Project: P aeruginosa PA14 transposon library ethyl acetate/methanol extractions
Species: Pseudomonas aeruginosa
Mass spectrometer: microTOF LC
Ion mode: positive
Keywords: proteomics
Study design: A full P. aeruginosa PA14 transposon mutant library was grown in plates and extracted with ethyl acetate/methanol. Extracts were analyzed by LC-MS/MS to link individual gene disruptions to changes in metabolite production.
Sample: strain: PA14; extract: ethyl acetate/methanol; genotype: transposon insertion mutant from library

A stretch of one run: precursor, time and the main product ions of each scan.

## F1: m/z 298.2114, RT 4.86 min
# ProductMz	INTENSITY (%)
116.0512	2
120.0469	1
130.0684	2
140.0578	3
146.0612	2
149.0771	3
158.0553	2
159.0654	35
160.0722	2
168.0809	5
169.0770	3
172.0733	32
173.0811	5
175.0608	4
177.0424	2
182.1030	1
184.0769	28
185.0807	16
186.0895	4
188.0669	3
194.9002	2
196.0766	2
198.0880	4
199.0931	3
202.0880	2
202.2382	2
210.0904	6
211.0970	4
212.1187	2
214.1039	1
228.1266	2
240.1813	2
258.1892	2
282.1657	2
296.1999	9
298.2137	100

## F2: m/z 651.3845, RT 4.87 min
# ProductMz	INTENSITY (%)
85.0277	6
95.0878	6
97.0619	6
111.0820	5
135.1169	19
153.0534	6
153.1267	100
154.1300	12
171.1373	87
172.1400	9
189.1487	9
239.0904	8
240.0924	4
257.0997	4
275.1152	7
293.1250	6

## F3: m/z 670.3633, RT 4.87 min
# ProductMz	INTENSITY (%)
83.0519	27
116.9938	16
121.0617	15
129.0536	16
147.0605	17
153.0489	17
153.1266	83
159.0590	18
171.1087	18
174.1398	17
185.0129	20
187.1568	15
189.1502	17
211.1265	41
221.0391	16
257.1096	16
263.1071	16
275.1115	30
286.1736	17
293.1110	16
299.1050	18
311.0956	19
315.1035	100
317.1281	17
333.1168	28
357.1732	20
373.1654	16
381.2635	65
382.2632	18
391.0924	25
392.1668	16
429.3895	18
503.2436	42
527.3146	56
537.2045	39
543.2703	18

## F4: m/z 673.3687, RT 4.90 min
# ProductMz	INTENSITY (%)
85.0269	5
129.0542	6
153.1302	5
169.0379	5
171.0638	5
211.1286	32
212.1350	6
219.0200	5
263.0440	7
305.1245	6
315.1031	49
316.1056	5
317.1166	5
331.1424	4
333.1228	11
357.1889	8
381.2595	100
382.2615	25
391.0802	7
391.1628	9
409.1779	5
503.2432	39
504.2498	8
527.3193	24
537.2257	4
673.3743	98

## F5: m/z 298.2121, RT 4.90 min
# ProductMz	INTENSITY (%)
130.0641	6
131.0719	6
144.0615	5
146.0535	4
154.0600	4
156.0841	4
158.0544	4
159.0669	86
160.0739	10
168.0792	23
172.0737	100
173.0806	9
175.0684	9
183.0676	9
184.0763	56
184.1778	7
185.0802	44
185.1633	4
186.0899	31
187.0930	5
198.0929	8
200.1047	6
212.1124	7
214.1239	8
228.1310	5
240.1320	6
272.1488	5
296.2011	14

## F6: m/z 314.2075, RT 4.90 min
# ProductMz	INTENSITY (%)
120.9636	3
130.0668	3
132.0495	3
143.0686	3
146.0594	11
147.0683	3
156.0443	3
158.0572	4
159.0673	47
160.0693	10
162.0495	6
172.0732	27
173.0844	3
174.0633	2
175.0615	54
176.0652	2
183.0658	5
184.0797	9
185.0790	3
188.0669	25
192.0687	3
198.0888	15
199.0928	3
200.1056	3
210.0906	6
212.0967	2
215.1279	2
216.0973	2
226.1208	4
227.1201	2
243.1243	2
245.1061	2
259.2146	2
297.2011	2
312.2278	29
314.2121	100

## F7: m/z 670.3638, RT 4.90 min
# ProductMz	INTENSITY (%)
85.0285	11
111.0458	13
124.9924	9
129.0511	16
135.0717	9
153.1259	33
164.0918	11
171.0638	20
171.1348	24
203.0245	9
203.1004	13
211.1252	13
221.0297	9
230.1143	8
245.0374	15
263.0484	19
271.1298	9
287.1140	15
288.2045	8
289.1279	9
315.1009	100
317.1348	10
331.1436	8
333.1203	8
357.1898	10
381.2607	92
382.2681	9
391.1606	16
409.1819	26
411.1747	14
417.2329	9
503.2369	61
504.2656	11
527.3171	30
537.2261	29
543.2788	15

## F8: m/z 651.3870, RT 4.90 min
# ProductMz	INTENSITY (%)
135.1145	21
136.1172	5
147.0641	4
153.1263	100
154.1305	6
171.1363	87
172.1400	9
189.1460	7
239.0895	8
275.1096	5
293.1202	7

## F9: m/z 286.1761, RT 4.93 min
# ProductMz	INTENSITY (%)
146.0582	11
147.0665	5
174.0516	5
175.0614	46
176.0668	4
186.0554	58
187.0544	9
188.0690	17
189.0747	3
200.0688	6
201.0797	4
202.0851	6
286.1798	100

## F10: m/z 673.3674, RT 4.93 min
# ProductMz	INTENSITY (%)
85.0316	5
129.0535	3
135.1091	3
167.0302	3
169.0466	4
171.1430	5
186.0081	3
187.0523	4
203.0170	5
209.0887	3
211.1255	14
221.0361	4
230.1157	3
245.0279	4
263.0448	5
315.1040	68
316.1039	14
317.1305	4
318.1174	3
332.1502	3
333.1194	7
336.1467	3
349.1524	4
357.1942	4
381.2594	60
382.2667	12
391.1607	9
503.2521	19
504.2538	3
527.3222	24
528.3296	5
537.2261	5
543.2953	4
561.2903	4
633.8470	4
673.3766	100

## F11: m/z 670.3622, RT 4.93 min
# ProductMz	INTENSITY (%)
69.0386	10
85.0271	22
129.0533	20
153.1261	24
166.9954	8
171.1405	24
185.0131	15
211.1241	22
219.0258	9
221.0966	8
237.1392	9
239.1163	13
245.0336	30
263.0430	21
288.1078	9
295.1505	15
313.1269	13
315.1059	46
317.1317	11
321.1030	8
331.1476	17
333.1151	18
349.1487	12
367.0842	14
373.1508	10
381.2578	100
382.2865	11
392.1680	9
409.1730	15
415.2355	12
503.2535	58
504.2462	8
523.1752	9
527.3211	38
537.2205	14
559.2487	10

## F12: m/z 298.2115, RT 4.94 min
# ProductMz	INTENSITY (%)
91.0545	6
130.0598	5
158.0576	4
159.0679	100
160.0693	15
162.0525	8
168.0784	18
171.8237	4
172.0765	71
173.0827	12
174.0857	12
175.0569	19
183.0737	5
184.0760	88
185.0822	61
186.0874	23
189.0758	5
198.0889	26
199.0942	9
228.1370	5
240.1425	6
253.1045	5
296.2000	14

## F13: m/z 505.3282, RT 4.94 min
# ProductMz	INTENSITY (%)
69.0704	14
91.0545	8
95.0836	19
101.0586	7
107.0856	14
111.0829	6
115.0717	9
129.1238	6
135.1192	21
153.1265	100
154.1316	14
171.1366	33
172.1393	8
182.0478	5
189.1550	5
203.0191	5
235.1704	8
245.1467	7
253.0132	8
270.0924	5
350.1380	5
369.1877	7
398.1104	8
409.1748	5
415.2313	5

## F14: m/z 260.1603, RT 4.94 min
# ProductMz	INTENSITY (%)
123.0902	2
146.0655	4
147.0697	8
157.0894	2
159.0654	2
162.0573	5
174.0618	2
175.0641	27
176.0690	6
186.0540	9
188.0685	12
189.0807	3
190.0900	3
203.0918	2
217.0962	3
258.1388	2
260.1623	100

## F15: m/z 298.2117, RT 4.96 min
# ProductMz	INTENSITY (%)
158.0558	4
159.0675	100
168.0802	14
172.0746	61
173.0793	10
184.0754	99
185.0823	63
186.0880	21
198.0929	5

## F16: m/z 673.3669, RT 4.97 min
# ProductMz	INTENSITY (%)
83.0523	3
129.0660	4
161.1256	4
169.0528	4
170.0405	3
201.0081	6
211.1268	16
217.0870	3
240.1526	4
257.1057	4
266.2825	4
269.0879	4
281.1612	5
314.2044	4
315.1060	47
316.1028	6
323.1396	5
332.1505	4
333.1213	7
345.6561	4
349.1609	5
351.2126	4
357.1987	7
375.3495	4
381.2588	46
382.2641	5
385.0736	5
410.1742	4
485.5339	6
503.2482	24
504.2401	5
527.3271	24
528.3155	5
555.2167	5
559.2944	4
673.3750	100

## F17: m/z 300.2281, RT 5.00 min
# ProductMz	INTENSITY (%)
159.0676	26
160.0709	2
172.0746	16
173.0825	3
184.0759	17
185.0809	8
186.0887	4
198.0910	2
298.2166	38
300.2322	100

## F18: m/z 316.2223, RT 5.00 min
# ProductMz	INTENSITY (%)
146.0586	8
147.0689	8
159.0683	46
160.0713	6
162.0517	12
172.0736	10
174.0575	6
175.0616	53
176.0659	7
186.0877	12
188.0705	18
189.0734	11
198.0928	4
202.0855	4
216.0987	5
314.2116	100

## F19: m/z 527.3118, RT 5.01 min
# ProductMz	INTENSITY (%)
85.0212	12
127.0391	10
159.0689	6
188.0740	8
211.1310	44
212.1414	5
219.1673	6
228.0888	11
236.1488	6
257.1156	9
269.0771	7
274.1827	8
280.3065	8
281.1181	7
286.1798	8
294.3078	10
317.1176	14
319.1413	7
329.1404	8
357.1880	34
358.1939	8
359.1828	9
381.2567	53
382.2599	15
383.2568	12
383.4190	6
397.2333	6
413.1944	7
427.1878	7
525.2621	9
527.3177	100

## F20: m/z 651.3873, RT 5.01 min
# ProductMz	INTENSITY (%)
85.0283	8
95.0847	6
101.0586	7
107.0845	12
111.1161	5
135.1133	22
153.1259	100
171.1366	92
172.1369	12
189.1481	6
239.0903	7
257.0928	11
275.1123	5
293.1209	5

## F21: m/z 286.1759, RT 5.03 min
# ProductMz	INTENSITY (%)
146.0607	8
147.0661	8
159.0635	4
174.0528	7
175.0617	41
176.0654	5
186.0546	72
187.0575	8
188.0699	15
189.0767	4
200.0697	4
202.0864	4
286.1789	100

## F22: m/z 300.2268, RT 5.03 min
# ProductMz	INTENSITY (%)
159.0676	19
160.0699	4
172.0732	15
173.0760	2
184.0746	11
185.0801	10
186.0916	4
198.0904	2
298.2160	42
300.2313	100

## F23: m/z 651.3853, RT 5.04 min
# ProductMz	INTENSITY (%)
81.0718	6
95.0880	5
107.0825	4
111.1199	8
125.0995	4
129.0503	6
135.1159	19
147.1150	11
153.0577	9
153.1277	63
171.1385	100
172.1367	15
183.0597	6
189.0718	4
189.1507	14
190.0810	5
190.1514	4
201.0738	6
213.0764	5
221.0775	5
239.0930	6
257.0984	6
275.1102	5
293.1138	5
341.2611	5
361.1120	4
573.2632	4

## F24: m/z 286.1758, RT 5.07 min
# ProductMz	INTENSITY (%)
146.0581	11
147.0666	6
174.0547	6
175.0616	39
176.0669	7
186.0544	77
187.0598	10
188.0691	13
189.0763	5
200.0724	6
201.0775	4
202.0831	5
286.1800	100

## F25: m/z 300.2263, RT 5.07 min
# ProductMz	INTENSITY (%)
156.0764	5
159.0668	47
160.0671	12
168.0809	9
172.0748	52
173.0788	16
184.0740	53
185.0860	13
186.0863	13
228.1445	4
298.2154	100

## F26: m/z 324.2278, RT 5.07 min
# ProductMz	INTENSITY (%)
82.0676	17
107.0856	18
128.0540	40
130.0670	15
145.0504	16
146.0292	58
155.0747	17
158.0655	45
159.0682	47
160.0693	35
162.0410	17
172.0748	92
173.0816	100
180.0494	19
183.0526	20
184.0754	96
185.0756	38
186.0949	27
190.0296	33
192.0282	22
196.0950	14
198.0918	54
199.0921	58
212.0171	19
224.1017	19
226.1196	17
256.1761	19
296.2026	19

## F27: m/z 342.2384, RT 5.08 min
# ProductMz	INTENSITY (%)
97.0999	7
130.9992	8
144.0388	6
159.0701	20
160.0753	10
162.0572	10
171.1392	6
172.0744	12
173.0855	14
175.0660	14
180.0836	9
183.0640	7
185.0790	8
186.0573	12
188.0652	6
199.0875	7
200.1034	9
209.0944	9
217.1055	6
221.0775	6
226.1100	9
238.1158	7
244.1273	11
256.1561	7
281.2143	7
313.0895	7
324.2254	7
332.9288	9
340.2205	24
342.2411	100

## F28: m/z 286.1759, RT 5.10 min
# ProductMz	INTENSITY (%)
146.0605	19
147.0675	10
159.0594	4
172.0776	4
174.0520	7
175.0619	73
176.0660	19
186.0554	100
187.0611	6
188.0684	29
189.0803	8
200.0694	18
201.0796	10
202.0844	9

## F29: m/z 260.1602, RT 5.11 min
# ProductMz	INTENSITY (%)
130.0672	9
144.0466	7
146.0602	28
147.0687	20
159.0690	24
162.0493	8
174.0569	7
175.0618	100
176.0642	9
185.0878	6
186.0572	14
187.0528	7
188.0654	22
189.0662	9
202.0849	6
220.7841	6
258.1623	17

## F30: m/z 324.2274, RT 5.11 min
# ProductMz	INTENSITY (%)
81.0680	8
83.0871	4
101.0330	4
128.0470	3
145.0505	3
146.0348	5
159.0658	23
160.0775	12
168.0845	4
172.0738	34
173.0815	3
175.0303	4
178.0340	4
179.0333	4
181.0431	3
183.0664	8
184.0739	16
185.0846	9
186.0944	5
190.0311	19
191.0316	10
196.0773	4
198.0925	16
199.0909	8
200.1089	5
210.0952	4
211.0995	5
212.0945	6
225.1087	8
245.1225	4
256.1764	6
272.1286	3
322.1549	3
324.2287	100

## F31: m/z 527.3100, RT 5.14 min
# ProductMz	INTENSITY (%)
127.0320	6
155.0035	6
169.0446	14
173.0090	13
179.1442	9
185.0359	7
187.0562	8
210.0961	6
211.1283	100
219.0260	9
221.1063	8
229.1338	13
243.0655	9
245.1095	20
277.1675	9
286.1748	7
296.1701	7
299.1062	8
315.1461	7
331.1638	9
354.1574	7
355.2138	6
356.8013	7
357.1859	70
358.2004	18
381.2575	86
382.2584	25
383.2698	8
392.7619	11
398.2253	6
410.1815	7
415.2447	6
451.1231	13
465.7944	7
467.2951	8
525.2773	8

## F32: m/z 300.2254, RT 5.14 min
# ProductMz	INTENSITY (%)
91.0485	6
120.0474	6
125.0926	6
130.0648	9
159.0659	48
168.0763	7
170.0738	6
172.0740	38
173.0753	4
175.0596	9
184.0749	20
185.0813	41
186.0912	24
188.0743	4
242.1521	4
277.0084	5
298.2175	100

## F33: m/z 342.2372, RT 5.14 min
# ProductMz	INTENSITY (%)
93.0728	3
120.0474	3
144.0467	4
149.0621	5
154.0606	3
158.0641	13
159.0680	38
160.0660	5
162.0262	4
172.0736	22
173.0795	6
175.0648	11
176.0679	3
183.0643	4
184.0701	4
185.0777	3
186.0876	8
187.0965	3
188.0724	5
189.0634	3
196.0774	3
198.0871	5
200.1060	9
202.0803	5
230.1178	5
238.1319	5
240.2317	4
244.1379	7
246.1659	3
255.0453	4
272.1603	3
280.1895	4
322.2351	3
324.2288	6
340.2227	8
342.2419	100

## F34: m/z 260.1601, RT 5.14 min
# ProductMz	INTENSITY (%)
131.0359	4
147.0612	4
159.0530	4
161.0933	2
175.0600	22
176.0664	10
186.0583	10
187.1314	2
188.0738	15
189.0809	3
200.1093	4
201.0714	4
258.1694	3
260.1633	100

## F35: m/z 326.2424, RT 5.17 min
# ProductMz	INTENSITY (%)
158.0575	3
159.0664	11
160.0740	11
172.0732	39
173.0797	18
183.0665	7
184.0772	15
185.0808	6
186.0908	3
190.0301	5
191.0314	5
197.0870	2
198.0889	31
199.0967	2
200.1058	4
210.0910	3
212.1023	3
224.1044	3
225.1100	5
270.1866	2
324.2320	45
326.2470	100

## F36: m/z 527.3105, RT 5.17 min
# ProductMz	INTENSITY (%)
125.1495	6
158.9885	7
167.0118	6
169.0495	18
187.0527	14
198.0905	5
201.0169	7
211.1315	73
212.1296	14
213.1323	12
222.1118	6
245.1109	7
263.0410	6
263.1115	13
264.1438	6
271.1198	7
281.1288	6
290.0043	7
305.1329	9
314.2071	9
317.1176	9
325.1935	5
357.1860	68
358.1937	16
371.8009	8
374.1522	8
380.9766	6
381.2565	100
382.2585	24
383.2582	13
387.7874	9
392.2057	7
409.1617	6
433.2429	6
523.7292	6
525.3000	10

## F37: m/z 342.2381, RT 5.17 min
# ProductMz	INTENSITY (%)
130.0453	10
132.9984	7
144.0388	8
146.0578	8
157.9694	7
158.0818	12
159.0685	39
160.0701	17
162.0516	10
172.0772	15
174.0533	7
175.0639	13
184.0658	7
185.0790	8
186.0949	13
188.0653	18
196.0771	14
198.0912	31
201.1004	6
214.1292	6
221.1060	9
224.1112	6
230.0963	7
238.1217	8
240.1523	9
242.1518	8
245.1067	7
254.1296	9
280.1678	8
286.1959	9
294.1219	9
324.2402	9
325.2510	7
326.2404	7
340.2235	10
342.2428	100

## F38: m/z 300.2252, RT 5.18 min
# ProductMz	INTENSITY (%)
77.0372	6
81.0718	5
133.0572	5
146.0578	13
151.0295	5
153.0178	4
159.0675	15
160.0757	10
161.0769	4
162.1709	6
170.0569	5
172.0720	16
173.0865	5
174.0785	8
175.0661	6
176.0605	5
184.0757	27
185.0821	9
186.0661	10
187.0527	6
188.0740	6
198.1057	7
200.0672	5
201.0801	4
203.0945	4
205.0768	4
211.2475	5
219.1012	4
226.1004	7
242.1121	5
298.2152	86
300.2263	100

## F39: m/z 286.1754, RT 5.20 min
# ProductMz	INTENSITY (%)
146.0597	15
147.0625	6
159.0690	5
174.0513	13
175.0624	96
176.0660	8
184.0721	4
186.0546	100
187.0583	17
188.0699	28
189.0755	10
200.0736	10
202.0895	7
214.0861	6
284.3339	4

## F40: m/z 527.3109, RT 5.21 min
# ProductMz	INTENSITY (%)
101.0651	6
130.9994	6
140.9878	6
158.9968	6
169.0414	10
177.0093	7
187.0581	14
188.0568	7
203.0150	6
209.0855	5
211.1295	86
212.1401	23
229.1548	8
242.1621	6
245.1134	7
253.7847	7
263.0473	6
268.9834	6
281.1175	8
305.1350	9
315.1461	6
323.1295	6
329.1174	8
331.1486	6
335.1545	10
347.1511	9
355.1491	6
357.1852	100
358.1939	22
359.1909	6
381.2627	82
382.2679	25
383.2578	6
415.2394	6
433.2569	6
434.2479	5
